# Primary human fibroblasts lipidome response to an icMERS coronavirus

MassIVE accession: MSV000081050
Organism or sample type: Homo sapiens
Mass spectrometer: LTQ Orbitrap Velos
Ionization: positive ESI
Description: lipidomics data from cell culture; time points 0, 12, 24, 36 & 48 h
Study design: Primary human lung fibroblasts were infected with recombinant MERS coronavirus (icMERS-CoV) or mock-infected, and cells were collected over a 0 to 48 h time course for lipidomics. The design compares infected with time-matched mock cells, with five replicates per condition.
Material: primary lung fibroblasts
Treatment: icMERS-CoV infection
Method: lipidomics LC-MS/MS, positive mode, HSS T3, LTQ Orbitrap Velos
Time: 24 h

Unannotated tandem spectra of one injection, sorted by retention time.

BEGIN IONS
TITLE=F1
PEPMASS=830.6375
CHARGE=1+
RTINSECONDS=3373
146.9820 100
184.0737 96
647.5012 58
625.5199 15
125.0002 7
339.2892 6
95.0854 6
119.0857 4
END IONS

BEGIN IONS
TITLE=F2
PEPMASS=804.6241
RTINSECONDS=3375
619.6630 100
746.6661 96
745.5463 68
605.6233 34
183.9996 26
621.5947 9
663.6172 5
END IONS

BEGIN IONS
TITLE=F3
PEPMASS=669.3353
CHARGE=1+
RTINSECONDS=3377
295.2723 100
652.3762 88
340.0378 35
651.5762 21
277.2815 12
END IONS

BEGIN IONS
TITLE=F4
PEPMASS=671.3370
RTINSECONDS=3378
654.3514 100
295.3152 52
297.3193 26
296.3475 20
342.0257 16
653.0924 9
340.0874 8
341.0588 7
277.2935 5
END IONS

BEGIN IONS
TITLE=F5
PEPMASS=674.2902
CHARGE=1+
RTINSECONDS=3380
364.3048 100
656.7864 31
311.3021 17
657.6450 13
655.8555 7
296.3530 6
362.3159 4
END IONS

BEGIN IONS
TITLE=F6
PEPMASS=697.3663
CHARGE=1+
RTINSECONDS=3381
599.5399 100
572.5985 22
577.6620 16
653.5195 15
679.7068 14
680.5370 14
678.7164 12
573.5079 12
185.9623 6
441.3815 5
636.4189 5
399.4781 4
654.6215 4
END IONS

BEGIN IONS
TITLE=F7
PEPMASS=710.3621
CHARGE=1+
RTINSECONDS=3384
586.5290 100
585.5311 88
692.7026 17
184.0986 15
385.3676 13
563.6655 13
691.7553 12
667.6705 11
350.3335 10
530.6226 10
665.5638 7
612.6604 7
264.3022 7
185.0968 6
653.2951 6
693.6518 6
280.1772 6
564.5923 5
END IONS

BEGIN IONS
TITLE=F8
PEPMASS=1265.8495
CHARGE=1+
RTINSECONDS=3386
1247.9792 100
957.8610 61
959.0167 53
632.7385 41
916.5544 31
614.7432 25
956.4090 21
1103.5737 20
577.0436 18
633.7267 17
472.3708 16
794.8663 15
790.7194 11
795.9114 10
946.0524 8
1235.9358 7
650.9321 7
770.8577 6
END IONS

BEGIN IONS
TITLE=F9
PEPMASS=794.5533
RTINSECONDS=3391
653.6078 100
184.0194 39
652.6676 22
735.5323 21
614.6802 12
264.2478 7
611.5577 5
END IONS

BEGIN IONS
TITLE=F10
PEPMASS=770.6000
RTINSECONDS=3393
184.0083 100
184.9877 20
710.5604 13
711.5897 8
186.0022 5
END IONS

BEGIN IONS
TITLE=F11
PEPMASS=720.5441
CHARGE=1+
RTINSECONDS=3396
184.0040 100
579.6096 19
184.9869 17
578.6277 12
END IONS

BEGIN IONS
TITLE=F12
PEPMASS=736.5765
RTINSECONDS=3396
184.0738 100
185.0772 25
186.0779 10
END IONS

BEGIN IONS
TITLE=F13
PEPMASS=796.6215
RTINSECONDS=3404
184.0052 100
184.9920 15
736.6091 12
737.5673 5
END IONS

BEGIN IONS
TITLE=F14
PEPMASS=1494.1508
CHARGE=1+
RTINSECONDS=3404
760.6818 100
734.6943 92
748.6853 14
774.7183 14
761.6522 12
735.6635 10
1435.1603 5
943.7080 5
917.7039 5
END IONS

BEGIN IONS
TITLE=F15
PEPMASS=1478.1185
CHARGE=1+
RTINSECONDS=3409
718.6823 100
760.7277 67
774.7282 15
732.7460 12
744.7430 10
943.8236 8
734.8064 7
1419.2382 6
719.2904 4
END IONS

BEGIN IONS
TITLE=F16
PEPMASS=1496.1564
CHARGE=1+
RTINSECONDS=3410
761.6663 100
735.6647 86
760.6630 59
734.6479 58
762.6414 53
736.6436 48
749.6753 14
775.6927 13
1437.1454 10
748.6564 9
774.6876 8
776.6882 8
750.6603 7
944.7104 6
918.6796 5
945.8038 5
END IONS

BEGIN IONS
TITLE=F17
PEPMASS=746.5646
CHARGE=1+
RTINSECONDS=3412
605.6565 100
184.0140 52
604.7205 23
603.7316 10
END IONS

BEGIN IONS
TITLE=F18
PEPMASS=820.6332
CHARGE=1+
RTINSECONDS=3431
183.9728 100
679.5988 36
761.5856 12
762.6716 5
637.6172 4
END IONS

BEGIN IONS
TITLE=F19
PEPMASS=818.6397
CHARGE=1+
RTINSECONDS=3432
760.6633 100
183.9913 47
759.6825 23
677.6622 20
633.7071 19
END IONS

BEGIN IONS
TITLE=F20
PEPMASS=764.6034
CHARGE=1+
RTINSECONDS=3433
184.0737 100
186.0780 43
185.0772 40
187.0815 9
END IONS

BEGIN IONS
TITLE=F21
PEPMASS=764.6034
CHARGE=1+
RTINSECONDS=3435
184.0128 100
186.0249 58
185.0439 47
187.1059 12
378.4524 9
705.6574 7
623.7695 6
746.8159 5
387.3608 4
END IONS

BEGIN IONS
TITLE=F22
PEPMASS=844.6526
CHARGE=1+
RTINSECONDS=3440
786.7671 100
659.7697 78
703.6173 68
785.7391 60
183.9926 29
784.7101 10
826.7475 10
658.6730 9
657.9465 6
661.6871 6
END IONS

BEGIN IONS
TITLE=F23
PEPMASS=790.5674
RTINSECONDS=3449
184.0737 100
185.0772 37
649.5181 33
186.0780 28
164.0086 13
627.5355 9
120.9662 9
341.3060 5
125.0000 5
187.0814 5
END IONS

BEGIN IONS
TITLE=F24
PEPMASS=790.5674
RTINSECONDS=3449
649.5924 100
747.5549 93
183.9983 82
605.6234 46
184.9802 28
731.5842 26
185.9801 20
667.6697 7
END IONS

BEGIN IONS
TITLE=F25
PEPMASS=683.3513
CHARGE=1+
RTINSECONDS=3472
309.2837 100
666.2114 92
340.0151 29
291.2504 17
END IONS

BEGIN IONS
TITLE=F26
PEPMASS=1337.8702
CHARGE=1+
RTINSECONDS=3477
786.8552 100
971.8631 94
1320.0925 87
1116.9657 73
630.8687 70
970.9073 65
973.0254 63
1134.8873 54
1176.0013 41
954.9935 36
793.1523 27
1133.8188 21
715.2807 20
761.7811 19
648.7316 18
388.2138 14
638.6042 14
851.3624 13
END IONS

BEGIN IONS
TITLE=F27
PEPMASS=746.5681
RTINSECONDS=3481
184.0426 100
605.6818 95
604.7031 13
603.6789 8
185.0497 4
END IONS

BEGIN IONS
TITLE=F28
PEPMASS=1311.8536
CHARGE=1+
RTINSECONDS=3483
1090.9487 100
1294.0922 56
928.9226 48
1108.9370 44
760.8874 37
788.8094 27
971.6731 26
1057.2882 26
1273.2378 26
732.5554 25
1029.5244 23
1055.6500 23
604.7716 21
1049.2284 18
786.8148 14
525.4498 11
1126.9603 11
872.8820 11
END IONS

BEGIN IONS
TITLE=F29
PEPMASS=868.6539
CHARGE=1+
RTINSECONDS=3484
184.0736 100
685.4167 38
683.5976 13
504.3451 10
END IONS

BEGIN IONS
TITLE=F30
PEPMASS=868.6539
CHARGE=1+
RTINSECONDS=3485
683.7277 100
810.7488 77
809.6370 28
685.6504 18
808.7903 11
850.8486 11
504.5103 11
783.8164 8
184.1800 4
END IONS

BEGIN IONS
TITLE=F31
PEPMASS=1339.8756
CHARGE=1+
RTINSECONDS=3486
760.7968 100
788.0891 62
1322.1312 49
1215.5566 47
854.0517 46
974.7743 39
971.8317 38
972.7631 36
786.6823 35
631.4673 33
973.9218 27
955.9815 26
650.8815 23
784.8168 21
1117.9960 18
1118.8501 17
1134.7683 15
852.7485 15
END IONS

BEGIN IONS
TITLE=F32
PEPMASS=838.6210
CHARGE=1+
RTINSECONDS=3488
184.0384 100
715.5522 37
653.6815 23
185.0296 22
391.2251 12
779.7128 8
186.0899 8
791.7709 6
761.6932 5
262.0232 4
END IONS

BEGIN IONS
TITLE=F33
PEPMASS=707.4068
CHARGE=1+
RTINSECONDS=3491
351.3571 100
690.4065 49
322.0387 33
184.0095 31
333.3922 25
689.1304 6
END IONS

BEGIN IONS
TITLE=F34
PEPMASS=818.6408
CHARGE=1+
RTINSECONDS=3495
633.6694 100
184.0141 40
760.6683 30
759.6299 28
677.5560 25
775.5912 19
504.4403 9
676.2770 4
505.4380 4
695.6747 4
END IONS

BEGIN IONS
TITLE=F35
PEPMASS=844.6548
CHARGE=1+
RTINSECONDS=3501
659.6746 100
786.6766 57
785.6677 16
184.0523 10
826.7358 5
721.5537 4
703.6200 4
END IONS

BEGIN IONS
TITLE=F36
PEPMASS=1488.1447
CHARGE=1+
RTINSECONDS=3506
786.6689 100
969.8024 70
703.6467 35
911.6576 24
757.7570 21
1428.8572 20
732.7836 18
745.4724 15
782.7540 14
1446.6356 14
1471.5691 13
929.7073 12
685.7654 12
1198.0636 11
756.7035 11
800.8461 9
704.5630 8
941.8120 8
END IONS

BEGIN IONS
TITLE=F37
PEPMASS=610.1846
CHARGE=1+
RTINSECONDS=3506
355.0708 100
221.0849 29
285.0102 25
281.0517 18
299.0624 16
149.0452 15
400.9856 14
239.0955 11
415.0376 11
266.9997 8
418.9962 5
344.9773 4
END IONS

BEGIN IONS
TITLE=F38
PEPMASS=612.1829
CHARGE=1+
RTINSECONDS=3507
357.0684 100
355.0707 68
356.0711 47
221.0848 36
285.0102 25
149.0451 24
287.0072 18
281.0516 17
402.9834 16
299.0621 16
239.0954 14
223.0814 13
301.0592 13
417.0356 12
283.0486 12
286.0103 11
222.0853 9
266.9998 7
END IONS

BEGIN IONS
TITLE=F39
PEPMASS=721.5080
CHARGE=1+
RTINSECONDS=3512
184.0502 100
580.7474 68
185.0764 44
597.5815 20
663.6780 19
704.7152 19
606.6218 16
467.5078 10
579.6841 8
703.3708 8
547.5163 7
605.5078 7
713.1786 6
687.2022 5
282.1985 5
665.6137 5
280.2932 4
END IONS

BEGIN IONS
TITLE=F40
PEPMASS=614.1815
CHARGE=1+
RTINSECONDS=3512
357.0683 100
359.0659 59
358.0685 46
356.0711 30
287.0070 28
355.0708 25
221.0847 24
223.0813 22
149.0451 22
283.0489 18
301.0591 18
222.0853 12
404.9809 12
402.9826 11
285.0100 11
151.0417 11
241.0919 10
239.0957 10
END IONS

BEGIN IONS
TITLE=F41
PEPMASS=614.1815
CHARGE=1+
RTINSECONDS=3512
357.0891 100
359.0794 70
358.1001 48
356.1424 27
355.0939 17
581.1016 13
597.1319 6
373.2049 5
283.0308 5
375.1203 4
END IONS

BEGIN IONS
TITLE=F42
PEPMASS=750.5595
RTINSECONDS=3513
184.0737 100
185.0772 23
164.0085 16
120.9661 16
146.9822 9
186.0782 8
707.4965 7
441.2377 7
609.5213 5
95.0855 5
END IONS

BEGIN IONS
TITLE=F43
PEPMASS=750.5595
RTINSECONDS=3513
707.5930 100
184.0030 45
364.3064 42
626.6504 39
625.6210 35
390.3351 34
392.3139 20
387.3438 18
663.5540 18
708.6876 15
732.6482 15
609.6688 14
412.3933 11
361.3152 11
185.0134 8
627.6827 8
359.3301 7
END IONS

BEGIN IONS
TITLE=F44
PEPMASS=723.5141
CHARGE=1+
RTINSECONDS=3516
599.6566 100
664.5958 57
663.6036 26
577.6722 7
608.6761 6
END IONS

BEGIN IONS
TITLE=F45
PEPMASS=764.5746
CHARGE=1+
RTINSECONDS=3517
102.1277 100
184.0738 23
264.2690 13
186.0780 8
185.0774 8
387.2899 7
END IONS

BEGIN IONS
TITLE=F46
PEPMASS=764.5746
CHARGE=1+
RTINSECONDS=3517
378.3041 100
184.0500 78
584.6548 74
387.3522 41
186.0360 36
264.2983 35
185.0201 34
602.7188 20
746.7333 17
665.7021 12
586.7348 11
623.7106 9
664.6854 8
579.7552 8
663.5235 5
392.4726 4
END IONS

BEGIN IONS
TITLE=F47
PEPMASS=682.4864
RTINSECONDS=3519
665.6629 100
665.0399 59
584.6601 34
562.7248 29
442.4444 13
642.0849 12
311.3588 9
626.5058 8
397.3026 7
343.9533 6
209.0693 6
339.3190 5
264.2331 5
535.7772 5
667.0881 5
638.7088 5
426.3737 5
409.4086 5
END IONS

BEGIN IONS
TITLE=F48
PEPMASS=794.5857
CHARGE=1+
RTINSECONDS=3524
653.6110 100
183.9939 96
663.4634 11
END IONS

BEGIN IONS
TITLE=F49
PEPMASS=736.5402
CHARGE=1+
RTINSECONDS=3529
184.0737 100
185.0771 27
295.3193 11
186.0779 10
294.3158 10
END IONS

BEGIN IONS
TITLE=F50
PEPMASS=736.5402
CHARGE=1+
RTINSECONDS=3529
184.0439 100
663.5361 34
294.3585 26
185.0863 26
295.3568 18
186.0255 8
END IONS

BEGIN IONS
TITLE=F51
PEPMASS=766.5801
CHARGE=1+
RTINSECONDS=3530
378.3309 100
389.3607 45
625.6501 36
390.3444 25
748.7266 20
377.4346 8
707.6376 8
183.9991 7
668.5990 6
END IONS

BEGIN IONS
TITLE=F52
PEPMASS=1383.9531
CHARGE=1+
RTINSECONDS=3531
1020.8079 100
1182.9537 60
1021.8718 39
1329.9148 17
1184.0469 14
1112.2247 12
781.8910 11
1139.3851 10
757.7761 10
974.1332 9
1368.2206 7
788.8790 7
1355.0720 7
980.3582 6
731.2131 6
784.1080 5
1236.0322 5
782.8417 4
END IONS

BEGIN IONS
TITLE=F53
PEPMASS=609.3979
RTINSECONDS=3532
497.2726 100
496.2703 48
441.2103 24
440.2071 21
553.3356 19
495.2634 5
552.3338 4
END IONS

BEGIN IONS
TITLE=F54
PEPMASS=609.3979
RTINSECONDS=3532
553.4202 100
355.1108 36
552.4311 23
497.3641 8
591.6461 6
496.3715 4
END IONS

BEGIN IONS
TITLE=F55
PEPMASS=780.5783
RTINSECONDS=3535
388.2934 100
389.2968 66
184.0738 52
387.2901 52
393.2968 19
392.2932 12
394.2994 9
639.5753 6
597.4849 6
295.3197 5
294.3161 4
146.9821 4
95.0854 4
END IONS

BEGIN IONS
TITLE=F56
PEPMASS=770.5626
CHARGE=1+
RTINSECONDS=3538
184.0739 100
629.5519 31
341.3061 21
END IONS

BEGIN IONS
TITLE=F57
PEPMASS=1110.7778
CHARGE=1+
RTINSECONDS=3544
1092.8938 100
605.7869 30
606.7797 29
604.7563 18
930.8724 10
948.9478 8
768.7308 7
786.8548 6
END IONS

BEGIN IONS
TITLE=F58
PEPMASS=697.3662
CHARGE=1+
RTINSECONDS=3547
323.3195 100
680.4036 52
340.0202 27
305.3214 18
679.7068 15
END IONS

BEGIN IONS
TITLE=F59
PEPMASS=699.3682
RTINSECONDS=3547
323.3856 100
682.4747 97
325.3942 45
324.3953 44
681.8417 29
342.1120 22
305.3437 18
340.0932 16
341.1780 11
680.6516 9
END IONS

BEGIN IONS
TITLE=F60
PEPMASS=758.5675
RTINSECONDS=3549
184.0118 100
617.6694 46
698.6234 14
699.6122 6
660.6852 5
659.6727 5
END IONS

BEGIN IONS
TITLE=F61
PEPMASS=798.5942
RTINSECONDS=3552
657.6845 100
656.7164 32
184.0217 18
738.6371 12
739.5952 9
655.7382 8
755.5815 4
END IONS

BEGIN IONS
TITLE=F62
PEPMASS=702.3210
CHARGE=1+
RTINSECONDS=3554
364.3008 100
339.3332 26
684.6606 19
392.3444 17
390.3596 13
END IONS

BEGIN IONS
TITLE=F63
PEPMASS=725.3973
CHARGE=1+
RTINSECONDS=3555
681.5805 100
600.6173 97
666.6571 68
364.2901 53
682.5844 53
627.6191 48
601.5994 45
365.3887 41
707.7300 18
599.6984 14
361.2851 14
362.3890 13
386.3173 10
578.6692 8
665.8708 6
706.7362 6
605.7150 6
668.7264 5
END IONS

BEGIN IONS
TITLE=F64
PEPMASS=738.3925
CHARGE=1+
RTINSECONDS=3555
378.2494 100
695.6424 93
614.6022 52
679.6288 29
720.7726 25
183.9754 23
361.3511 21
597.6432 12
186.0754 12
185.0594 10
640.6450 8
615.6374 8
613.7444 7
400.3329 7
482.4722 6
663.6960 5
719.7299 4
END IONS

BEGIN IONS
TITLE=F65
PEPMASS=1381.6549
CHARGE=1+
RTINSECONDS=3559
1015.9752 100
1016.9437 88
1178.7727 67
1014.8464 66
782.9161 28
1294.0612 21
1177.1945 19
813.7731 16
786.6316 16
1177.9354 15
690.4938 14
1126.1112 13
1322.7155 13
530.3676 12
808.8646 11
1364.1122 11
621.3702 10
964.9688 8
END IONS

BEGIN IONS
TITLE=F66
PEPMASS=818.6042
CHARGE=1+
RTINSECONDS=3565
184.0098 100
775.5723 82
677.6477 67
633.6624 63
759.6233 49
550.4223 16
695.6115 8
END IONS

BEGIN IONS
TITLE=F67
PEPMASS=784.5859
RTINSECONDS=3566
724.5845 100
183.9862 63
725.5727 58
643.6501 25
600.6008 16
741.5533 13
601.6082 11
723.6251 9
599.5834 4
END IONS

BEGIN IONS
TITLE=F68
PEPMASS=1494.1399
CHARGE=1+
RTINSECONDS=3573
606.6122 100
605.6241 60
747.6206 59
607.6139 52
734.6479 45
760.6503 42
748.6802 30
746.6836 27
774.7184 8
END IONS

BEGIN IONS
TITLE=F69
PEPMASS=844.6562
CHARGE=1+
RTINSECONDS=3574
659.7646 100
786.7507 25
785.7107 19
184.0099 12
703.7654 9
784.6823 9
801.7314 5
826.8983 4
END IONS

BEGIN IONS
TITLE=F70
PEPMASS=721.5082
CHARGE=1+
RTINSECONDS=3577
371.0472 100
184.0737 54
185.0771 12
580.5390 7
186.0780 5
END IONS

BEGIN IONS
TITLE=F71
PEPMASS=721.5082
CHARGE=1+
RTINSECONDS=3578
371.0658 100
580.6039 25
183.9885 17
END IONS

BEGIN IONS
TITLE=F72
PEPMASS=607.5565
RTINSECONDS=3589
551.3718 100
266.2269 17
265.2183 16
495.3005 12
267.2444 9
268.2214 6
END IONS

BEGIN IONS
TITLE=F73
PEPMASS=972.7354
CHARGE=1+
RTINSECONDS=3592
954.8411 100
630.7133 64
648.7612 4
END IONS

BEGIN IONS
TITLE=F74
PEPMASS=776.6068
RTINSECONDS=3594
184.0292 100
185.0188 26
392.3495 16
733.6765 15
652.6729 7
186.0552 7
385.2769 5
732.6204 4
END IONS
